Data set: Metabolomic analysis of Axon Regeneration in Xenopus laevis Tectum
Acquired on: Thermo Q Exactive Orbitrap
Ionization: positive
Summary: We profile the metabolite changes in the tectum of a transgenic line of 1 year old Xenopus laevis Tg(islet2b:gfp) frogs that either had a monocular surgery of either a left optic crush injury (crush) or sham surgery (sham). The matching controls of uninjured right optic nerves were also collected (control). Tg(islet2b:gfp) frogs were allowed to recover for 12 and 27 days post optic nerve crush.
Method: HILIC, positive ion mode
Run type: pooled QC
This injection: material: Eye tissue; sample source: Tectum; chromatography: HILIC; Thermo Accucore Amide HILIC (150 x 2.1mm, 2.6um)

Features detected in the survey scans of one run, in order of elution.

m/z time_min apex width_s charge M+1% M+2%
641.3633 1.70 8.8e4 6 1 35 -
553.3111 1.70 8.8e4 6 - - -
368.3505 1.70 8.7e4 6 - - -
631.2981 1.70 8.6e4 6 - - -
587.2721 1.70 8.2e4 6 - - -
121.9741 1.70 7.1e4 5 - - -
188.1637 1.70 6.7e4 6 - - -
129.1382 1.70 6.3e4 6 - - -
675.3241 1.70 6.2e4 6 - - -
193.1805 1.70 6.0e4 7 - - -
509.2852 1.70 5.6e4 6 - - -
685.3892 1.70 5.3e4 6 - - -
330.3138 1.70 5.2e4 5 - - -
312.3611 1.70 5.1e4 6 - - -
719.3502 1.70 5.0e4 6 - - -
302.2829 1.70 5.0e4 6 - - -
174.1482 1.70 4.8e4 8 - - -
498.2369 1.70 4.7e4 6 - - -
254.2830 1.70 4.5e4 11 - - -
229.2710 1.70 4.0e4 6 - - -
272.2935 1.70 3.9e4 6 - - -
327.1993 1.70 3.8e4 5 - - -
729.4151 1.70 3.7e4 9 - - -
625.3892 1.70 3.6e4 5 - - -
148.1325 1.70 3.2e4 7 - - -
87.1000 1.76 2.6e5 4 - - -
100.1122 1.76 2.0e5 9 1 6 -
95.0605 1.76 1.9e5 4 - - -
103.0947 1.76 1.5e5 4 - - -
90.9768 1.76 9.5e4 4 - - -
105.1040 1.76 5.1e4 4 - - -
101.1074 1.76 4.9e4 4 - - -
108.0807 1.76 3.2e4 6 - - -
565.3601 1.83 2.6e5 22 1 20 -
474.2892 1.83 3.6e4 34 - - -
526.2894 1.83 3.4e4 20 - - -
102.1277 1.86 2.1e5 6 - - -
103.0947 1.86 1.9e5 7 - - -
101.1074 1.86 7.1e4 5 - - -
675.3239 1.86 5.5e4 6 - - -
282.3142 1.89 4.0e5 5 1 22 -
318.2906 1.89 3.9e5 5 1 18 28
198.0968 1.89 3.8e5 5 - - -
139.1224 1.89 3.4e5 5 - - -
100.1121 1.89 3.3e5 6 - - -
118.1224 1.89 3.1e5 5 - - -
195.1218 1.89 3.1e5 5 - - -
239.1477 1.89 3.0e5 5 1 9 -
228.2675 1.89 2.8e5 5 1 14 -
273.1659 1.89 2.6e5 5 - - -
141.1380 1.89 2.5e5 5 1 7 -
203.1745 1.89 2.5e5 5 - - -
365.1553 1.89 2.3e5 5 - - -
132.1014 1.89 2.2e5 5 - - -
118.0860 1.89 2.2e5 5 - - -
409.1813 1.89 2.1e5 5 1 17 -
206.0818 1.89 2.1e5 5 - - -
346.3087 1.89 2.1e5 6 1 21 -
321.1293 1.89 2.0e5 5 - - -
342.3349 1.89 1.9e5 5 1 20 -
220.0893 1.89 1.9e5 5 - - -
453.2074 1.89 1.9e5 6 - - -
251.1841 1.89 1.9e5 5 - - -
352.1807 1.89 1.8e5 6 - - -
497.2335 1.89 1.7e5 7 - - -
277.1036 1.89 1.7e5 5 - - -
123.0787 1.89 1.7e5 6 - - -
155.1438 1.89 1.5e5 5 - - -
215.1244 1.89 1.5e5 5 - - -
144.9815 1.89 1.5e5 5 - - -
116.1068 1.89 1.5e5 5 - - -
130.1586 1.89 1.4e5 5 - - -
318.2776 1.89 1.3e5 5 1 23 -
283.1737 1.89 1.3e5 5 - - -
326.3765 1.89 1.3e5 6 1 25 -
242.2830 1.89 1.2e5 5 - - -
147.1202 1.89 1.2e5 6 - - -
111.0915 1.89 1.2e5 6 - - -
270.2778 1.89 1.1e5 5 - - -
314.3037 1.89 1.1e5 5 - - -
153.1379 1.89 1.1e5 5 - - -
195.1483 1.89 1.0e5 5 - - -
119.1176 1.89 9.8e4 5 - - -
90.9768 1.89 9.8e4 6 - - -
313.3197 1.89 9.7e4 6 - - -
127.1226 1.89 9.4e4 5 - - -
312.2880 1.89 9.4e4 5 - - -
126.1273 1.89 9.3e4 5 - - -
327.1996 1.89 9.2e4 7 - - -
97.0761 1.89 9.1e4 8 - - -
233.0775 1.89 8.7e4 5 - - -
301.0736 1.89 8.6e4 5 - - -
173.1066 1.89 8.4e4 6 - - -
285.2888 1.89 8.4e4 6 - - -
160.1325 1.89 8.2e4 5 - - -
296.2931 1.89 8.2e4 5 - - -
462.3472 1.89 8.0e4 5 - - -
179.0629 1.89 7.7e4 5 - - -
139.0496 1.89 7.6e4 5 - - -
340.3193 1.89 7.6e4 5 - - -
597.3370 1.89 7.5e4 6 - - -
291.2149 1.89 7.2e4 6 - - -
104.9922 1.89 7.1e4 4 - - -
258.2778 1.89 7.1e4 5 - - -
553.3110 1.89 7.0e4 5 - - -
188.1636 1.89 6.9e4 5 - - -
631.2979 1.89 6.9e4 6 - - -
299.3045 1.89 6.8e4 5 - - -
587.2718 1.89 6.7e4 5 1 31 -
338.2591 1.89 6.5e4 5 - - -
641.3630 1.89 6.4e4 6 - - -
207.0742 1.89 6.4e4 6 - - -
158.1533 1.89 6.2e4 5 - - -
91.0543 1.89 6.1e4 6 - - -
313.1970 1.89 6.0e4 6 - - -
146.9796 1.89 5.8e4 5 - - -
368.3503 1.89 5.7e4 5 - - -
270.3142 1.89 5.7e4 6 - - -
114.1275 1.89 5.6e4 6 - - -
129.1381 1.89 5.5e4 5 - - -
202.1792 1.89 5.5e4 5 - - -
193.1804 1.89 5.4e4 4 - - -
509.2850 1.89 5.3e4 5 - - -
368.4232 1.89 5.3e4 5 - - -
172.1688 1.89 5.0e4 5 - - -
449.2851 1.89 5.0e4 8 - - -
219.0941 1.89 5.0e4 6 - - -
173.0778 1.89 4.9e4 11 - - -
150.1270 1.89 4.9e4 5 - - -
277.0764 1.89 4.8e4 6 - - -
174.1481 1.89 4.7e4 4 - - -
543.2461 1.89 4.7e4 7 - - -
272.2933 1.89 4.5e4 6 - - -
228.2311 1.89 4.5e4 5 - - -
155.1172 1.89 4.2e4 5 - - -
172.9790 1.89 4.2e4 4 - - -
206.1014 1.89 4.1e4 6 - - -
254.2829 1.89 4.1e4 5 - - -
186.1844 1.89 4.0e4 5 - - -
399.2487 1.89 4.0e4 5 - - -
155.1536 1.89 3.9e4 5 - - -
242.2465 1.89 3.8e4 6 - - -
685.3891 1.89 3.6e4 6 - - -
302.2830 1.89 3.6e4 5 - - -
200.1999 1.89 3.5e4 4 - - -
168.0648 1.89 3.5e4 6 - - -
213.1376 1.89 3.4e4 5 - - -
148.1325 1.89 3.4e4 4 - - -
230.2467 1.89 3.4e4 6 - - -
144.1377 1.89 3.3e4 6 - - -
398.2393 1.89 3.3e4 6 - - -
719.3498 1.89 3.2e4 7 - - -
81.0450 1.91 1.6e5 5 - - -
82.0529 1.91 3.6e4 6 - - -
504.3358 1.92 6.5e4 4 - - -
548.3617 1.92 5.2e4 5 - - -
592.3878 1.92 3.3e4 9 - - -
560.4135 1.92 3.2e4 8 - - -
177.0877 2.01 1.0e5 11 - - -
240.1795 2.03 1.7e5 5 - - -
222.1690 2.03 5.7e4 16 - - -
250.2002 2.03 5.7e4 15 - - -
119.0851 2.03 4.9e4 6 - - -
90.9768 2.08 1.3e5 3 - - -
80.9481 2.08 6.2e4 13 - - -
332.3179 2.08 3.8e4 5 - - -
273.1660 2.09 3.9e5 4 1 13 -
118.0860 2.09 3.9e5 4 - - -
81.0450 2.09 3.7e5 4 - - -
349.1816 2.09 3.7e5 4 1 15 -
342.3350 2.09 3.5e5 3 1 22 -
532.3821 2.09 3.4e5 10 1 32 -
69.0452 2.09 3.4e5 4 - - -
133.0756 2.09 3.3e5 4 - - -
365.1555 2.09 3.3e5 4 1 15 -
566.3429 2.09 3.2e5 4 1 27 25
576.4081 2.09 3.2e5 20 1 37 -
326.3766 2.09 3.2e5 4 1 23 -
610.3691 2.09 3.2e5 10 1 29 25
203.1746 2.09 3.1e5 4 1 12 -
228.2676 2.09 3.0e5 4 1 13 -
321.1295 2.09 3.0e5 4 - - -
123.0788 2.09 3.0e5 4 - - -
620.4341 2.09 3.0e5 5 1 35 -
409.1815 2.09 2.9e5 4 1 17 -
198.0968 2.09 2.8e5 7 - - -
132.1015 2.09 2.7e5 3 - - -
453.2075 2.09 2.7e5 4 1 18 -
488.3560 2.09 2.6e5 10 1 26 -
141.1380 2.09 2.6e5 7 - - -
522.3169 2.09 2.5e5 4 1 23 25
654.3950 2.09 2.4e5 20 1 36 26
116.1068 2.09 2.3e5 3 - - -
212.1483 2.09 2.2e5 11 - - -
497.2334 2.09 2.2e5 3 1 22 -
215.1245 2.09 2.1e5 7 - - -
585.2856 2.09 2.0e5 4 1 22 -
277.1128 2.09 2.0e5 4 1 19 -
541.2596 2.09 1.9e5 4 1 29 -
597.3371 2.09 1.9e5 3 1 25 -
277.1036 2.09 1.8e5 4 - - -
698.4212 2.09 1.8e5 10 - - -
314.3038 2.09 1.8e5 4 1 23 -
111.0916 2.09 1.8e5 4 - - -
388.3918 2.09 1.8e5 4 1 27 -
444.3298 2.09 1.7e5 4 1 22 -
318.2777 2.09 1.7e5 4 1 15 -
629.3117 2.09 1.6e5 4 1 29 -
130.1586 2.09 1.6e5 11 - - -
132.0028 2.09 1.6e5 4 - - -
208.1170 2.09 1.6e5 7 - - -
155.1438 2.09 1.5e5 4 - - -
242.2831 2.09 1.5e5 4 - - -
308.2417 2.09 1.5e5 4 - - -
673.3378 2.09 1.4e5 4 1 29 -
478.2909 2.09 1.4e5 10 1 29 35
493.3112 2.09 1.4e5 4 1 30 -
421.3152 2.09 1.4e5 4 - - -
270.2779 2.09 1.4e5 4 - - -
251.1841 2.09 1.4e5 12 - - -
337.1448 2.09 1.4e5 4 1 26 -
313.3197 2.09 1.4e5 4 - - -
97.0761 2.09 1.4e5 3 - - -
119.1177 2.09 1.4e5 4 - - -
525.2860 2.09 1.4e5 24 - - -
144.9816 2.09 1.3e5 4 - - -
239.1477 2.09 1.3e5 11 - - -
641.3631 2.09 1.3e5 3 1 30 -
587.2721 2.09 1.3e5 4 1 29 30
553.3111 2.09 1.3e5 4 1 42 -
366.2903 2.09 1.3e5 4 - - -
285.2888 2.09 1.2e5 4 - - -
153.1380 2.09 1.2e5 4 - - -
312.2882 2.09 1.2e5 4 - - -
220.0893 2.09 1.2e5 7 - - -
393.2841 2.09 1.2e5 4 - - -
569.3119 2.09 1.2e5 20 - - -
368.3504 2.09 1.1e5 3 - - -
631.2981 2.09 1.1e5 3 1 32 44
271.2732 2.09 1.1e5 4 - - -
160.1325 2.09 1.1e5 3 - - -
195.1484 2.09 1.1e5 4 - - -
340.3194 2.09 1.1e5 3 - - -
313.1970 2.09 1.1e5 4 - - -
675.3242 2.09 1.1e5 3 1 37 36
296.2933 2.09 1.1e5 3 - - -
101.1074 2.09 1.1e5 3 - - -
460.2669 2.09 1.0e5 6 - - -
126.1274 2.09 1.0e5 3 - - -
742.4472 2.09 1.0e5 20 1 46 -
114.1276 2.09 1.0e5 7 - - -
258.2779 2.09 1.0e5 4 - - -
299.3045 2.09 1.0e5 4 - - -
127.1226 2.09 9.9e4 4 - - -
543.2463 2.09 9.7e4 3 - - -
87.0919 2.09 9.7e4 4 - - -
613.3380 2.09 9.7e4 16 1 30 -
233.0776 2.09 9.7e4 4 - - -
338.2592 2.09 9.5e4 4 - - -
462.3475 2.09 9.4e4 6 1 43 36
685.3893 2.09 9.1e4 3 - - -
449.2850 2.09 9.1e4 4 - - -
527.2722 2.09 8.8e4 4 - - -
509.2850 2.09 8.7e4 4 - - -
371.0905 2.09 8.6e4 4 - - -
537.3372 2.09 8.6e4 4 - - -
296.2418 2.09 8.5e4 9 - - -
692.4033 2.09 8.5e4 4 1 36 -
331.2074 2.09 8.4e4 4 - - -
173.0777 2.09 8.3e4 7 - - -
268.2105 2.09 8.3e4 5 - - -
332.3210 2.09 8.2e4 9 - - -
414.1458 2.09 8.1e4 16 - - -
332.3193 2.09 7.9e4 7 - - -
121.9741 2.09 7.8e4 5 - - -
139.0496 2.09 7.7e4 4 - - -
158.1533 2.09 7.7e4 7 - - -
129.1382 2.09 7.6e4 3 - - -
483.2462 2.09 7.5e4 4 - - -
330.3139 2.09 7.4e4 4 - - -
657.3641 2.09 7.4e4 6 - - -
472.3611 2.09 7.2e4 9 - - -
400.3039 2.09 7.1e4 4 - - -
173.1066 2.09 7.1e4 8 - - -
449.3466 2.09 7.0e4 4 - - -
188.1637 2.09 6.9e4 3 - - -
434.2648 2.09 6.9e4 4 - - -
571.2983 2.09 6.8e4 4 - - -
387.0853 2.09 6.7e4 4 - - -
155.1172 2.09 6.6e4 7 - - -
648.3770 2.09 6.6e4 4 - - -
193.1805 2.09 6.5e4 6 - - -
172.1688 2.09 6.4e4 5 - - -
108.0807 2.09 6.4e4 10 - - -
581.3632 2.09 6.3e4 4 - - -
94.0653 2.09 6.2e4 3 - - -
86.0979 2.09 6.2e4 4 - - -
736.4292 2.09 6.2e4 4 1 43 -
202.1793 2.09 6.1e4 4 - - -
140.0676 2.09 5.8e4 4 - - -
150.1271 2.09 5.8e4 4 - - -
342.2105 2.09 5.7e4 4 - - -
719.3502 2.09 5.7e4 3 - - -
90.0915 2.09 5.6e4 4 - - -
424.3612 2.09 5.6e4 4 - - -
82.0529 2.09 5.5e4 4 - - -
122.0961 2.09 5.5e4 4 - - -
180.0872 2.09 5.5e4 3 - - -
700.4172 2.09 5.5e4 20 - - -
71.0819 2.09 5.5e4 4 - - -
430.2418 2.09 5.4e4 4 - - -
228.2312 2.09 5.4e4 4 - - -
763.3763 2.09 5.4e4 4 - - -
174.1481 2.09 5.4e4 7 - - -
303.1401 2.09 5.4e4 4 - - -
302.2829 2.09 5.3e4 4 - - -
336.2727 2.09 5.2e4 16 - - -
272.2934 2.09 5.1e4 6 - - -
506.3225 2.09 5.1e4 9 - - -
179.0629 2.09 5.0e4 11 - - -
97.0398 2.09 5.0e4 4 - - -
428.3350 2.09 5.0e4 4 - - -
186.1844 2.09 5.0e4 6 - - -
796.5382 2.09 4.9e4 4 - - -
136.1115 2.09 4.9e4 5 - - -
443.3322 2.09 4.8e4 4 - - -
615.3242 2.09 4.8e4 4 - - -
398.2394 2.09 4.8e4 5 - - -
254.2830 2.09 4.7e4 7 - - -
144.1377 2.09 4.5e4 4 - - -
242.2466 2.09 4.5e4 8 - - -
708.5081 2.09 4.5e4 5 - - -
499.2199 2.09 4.5e4 5 - - -
85.0763 2.09 4.5e4 4 - - -
659.3503 2.09 4.5e4 4 - - -
529.2694 2.09 4.4e4 6 - - -
536.6105 2.09 4.4e4 4 - - -
368.2874 2.09 4.3e4 4 - - -
332.2698 2.09 4.3e4 4 - - -
106.0650 2.09 4.3e4 4 - - -
405.0513 2.09 4.3e4 4 - - -
465.2591 2.09 4.1e4 5 - - -
729.4151 2.09 4.1e4 5 - - -
625.3893 2.09 4.1e4 4 - - -
405.2591 2.09 4.0e4 4 - - -
516.3873 2.09 4.0e4 19 - - -
169.1691 2.09 3.9e4 6 - - -
280.1896 2.09 3.9e4 8 - - -
439.2200 2.09 3.8e4 6 - - -
134.0957 2.09 3.8e4 8 - - -
128.1429 2.09 3.7e4 11 - - -
356.3141 2.09 3.6e4 7 - - -
430.2627 2.09 3.6e4 4 - - -
75.0939 2.09 3.6e4 6 - - -
165.1380 2.09 3.6e4 5 - - -
319.1137 2.09 3.5e4 5 - - -
116.1432 2.09 3.5e4 7 - - -
780.4554 2.09 3.5e4 4 - - -
429.3709 2.09 3.5e4 10 - - -
340.2562 2.09 3.5e4 6 - - -
462.2957 2.09 3.5e4 4 - - -
280.2986 2.09 3.4e4 6 - - -
550.3484 2.09 3.4e4 10 - - -
830.4995 2.09 3.4e4 4 - - -
230.2468 2.09 3.3e4 18 - - -
703.3765 2.09 3.2e4 13 - - -
195.1218 2.14 2.0e5 11 - - -
137.0582 2.14 1.2e5 11 - - -
158.0430 2.14 3.4e4 16 - - -
284.3385 2.21 8.0e4 5 - - -
291.2147 2.21 4.5e4 5 - - -
333.3279 2.23 3.3e4 5 - - -
118.0860 2.29 4.0e5 8 - - -
273.1658 2.29 3.7e5 8 1 11 -
203.1745 2.29 3.7e5 7 1 11 -
141.1379 2.29 3.3e5 8 - - -
132.1014 2.29 3.1e5 8 - - -
180.0581 2.29 3.0e5 8 - - -
195.1218 2.29 2.9e5 7 - - -
133.0755 2.29 2.7e5 8 1 8 -
239.1476 2.29 2.6e5 8 - - -
116.1067 2.29 2.3e5 8 - - -
119.0851 2.29 2.3e5 8 - - -
91.0542 2.29 2.1e5 7 - - -
196.2051 2.29 2.1e5 13 1 13 -
342.3349 2.29 2.1e5 6 1 21 -
251.1840 2.29 2.0e5 8 1 17 -
144.9815 2.29 2.0e5 4 - - -
155.1438 2.29 2.0e5 7 - - -
365.1553 2.29 1.9e5 7 - - -
182.1895 2.29 1.8e5 13 - - -
321.1293 2.29 1.8e5 5 - - -
104.9922 2.29 1.7e5 9 - - -
90.9768 2.29 1.6e5 13 - - -
208.1170 2.29 1.6e5 9 - - -
137.0582 2.29 1.5e5 7 - - -
453.2071 2.29 1.5e5 4 - - -
153.1379 2.29 1.4e5 8 - - -
283.1737 2.29 1.4e5 3 - - -
119.1176 2.29 1.4e5 7 - - -
